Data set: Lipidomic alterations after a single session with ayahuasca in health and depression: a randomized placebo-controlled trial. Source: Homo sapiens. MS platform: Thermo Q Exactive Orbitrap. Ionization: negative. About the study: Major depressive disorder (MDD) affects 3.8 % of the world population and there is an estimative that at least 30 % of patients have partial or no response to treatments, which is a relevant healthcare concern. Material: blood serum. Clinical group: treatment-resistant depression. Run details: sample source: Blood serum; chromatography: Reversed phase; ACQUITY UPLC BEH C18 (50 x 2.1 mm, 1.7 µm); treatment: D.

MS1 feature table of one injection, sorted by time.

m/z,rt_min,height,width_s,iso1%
382.0121,8.02,1.3e5,4,-
403.1967,8.02,1.3e5,12,-
572.8043,8.02,1.2e5,41,-
270.8985,8.02,1.2e5,33,-
397.3315,8.02,1.2e5,9,-
375.1662,8.02,1.1e5,25,-
569.2228,8.03,1.6e5,22,-
494.8269,8.03,1.2e5,9,-
588.3067,8.03,1.2e5,8,-
299.1861,8.03,1.1e5,9,-
126.9872,8.03,1.1e5,8,-
141.0107,8.04,2.5e5,12,-
417.3397,8.04,1.7e5,14,-
446.2603,8.04,1.5e5,20,-
140.9723,8.04,1.4e5,16,-
227.1290,8.04,1.1e5,33,-
259.1186,8.04,9.8e4,12,-
568.2258,8.05,1.7e5,20,-
301.1654,8.05,1.6e5,19,-
411.3480,8.05,1.5e5,4,-
317.1604,8.05,1.5e5,39,-
625.2367,8.05,1.3e5,15,-
259.1554,8.05,1.1e5,4,-
842.5917,8.07,5.9e5,31,-
137.0275,8.07,4.2e5,198,-
379.2520,8.07,2.6e5,27,-
816.5755,8.07,2.4e5,19,-
474.8529,8.07,1.7e5,27,-
487.2092,8.07,1.6e5,9,-
452.0731,8.07,1.2e5,15,-
311.2954,8.08,5.8e5,37,-
660.5533,8.08,2.6e5,44,-
318.0366,8.08,1.3e5,33,-
471.2618,8.08,1.0e5,16,-
352.9490,8.08,9.7e4,8,-
127.0764,8.08,9.7e4,5,-
283.1915,8.09,1.3e5,24,-
598.2201,8.09,1.3e5,9,-
343.1757,8.09,1.1e5,6,-
445.2428,8.09,9.9e4,23,-
441.0184,8.09,9.7e4,7,-
624.2357,8.10,2.2e5,49,-
101.0608,8.10,1.8e5,61,-
323.2208,8.10,1.0e5,5,-
403.2330,8.10,1.0e5,9,-
807.5029,8.11,3.6e5,6,-
881.5191,8.11,2.0e5,4,-
300.2625,8.11,1.5e5,22,-
140.9724,8.11,1.4e5,12,-
418.9135,8.11,1.0e5,8,-
408.2862,8.11,9.9e4,3,-
687.5721,8.13,3.1e5,15,-
415.2325,8.13,1.8e5,7,-
312.2987,8.13,1.7e5,7,-
479.2866,8.13,1.2e5,5,-
227.0924,8.13,1.0e5,8,-
387.2029,8.14,1.7e5,20,-
407.1867,8.14,1.2e5,24,-
625.2361,8.14,1.2e5,4,-
157.0506,8.14,1.1e5,4,-
327.2539,8.14,1.1e5,11,-
414.8866,8.15,2.5e5,43,-
234.1579,8.15,1.9e5,49,-
173.0454,8.15,1.1e5,29,-
214.1895,8.15,9.8e4,5,-
532.2864,8.16,1.8e5,26,-
597.2553,8.16,1.7e5,23,-
588.3069,8.16,1.3e5,4,-
407.2651,8.17,2.9e5,54,-
180.0665,8.17,1.9e5,26,-
248.0802,8.17,1.8e5,11,-
641.2611,8.17,1.6e5,9,-
186.1135,8.17,1.2e5,21,-
229.1079,8.17,1.1e5,9,-
157.0058,8.17,1.1e5,4,-
345.1918,8.17,9.8e4,6,-
188.0353,8.17,9.6e4,6,-
373.1863,8.19,1.7e5,19,-
396.9833,8.19,1.3e5,6,-
239.1289,8.19,1.0e5,5,-
141.0114,8.20,2.9e5,14,-
125.0971,8.20,1.6e5,4,-
113.0608,8.20,1.4e5,28,-
466.5772,8.20,1.4e5,4,-
160.9739,8.20,1.3e5,14,-
691.3381,8.20,1.1e5,6,-
137.0274,8.21,3.7e5,6,-
843.5925,8.21,3.0e5,30,-
465.5814,8.21,2.9e5,16,-
597.2178,8.21,2.9e5,46,-
243.1237,8.21,1.8e5,45,-
203.0293,8.21,1.6e5,13,-
329.1604,8.21,1.5e5,13,-
346.8785,8.21,1.5e5,17,-
345.1554,8.21,1.3e5,20,-
566.2715,8.21,1.3e5,4,-
358.9454,8.21,1.2e5,9,-
126.9050,8.22,2.3e5,61,-
351.2205,8.22,2.0e5,48,-
139.0071,8.22,1.4e5,20,-
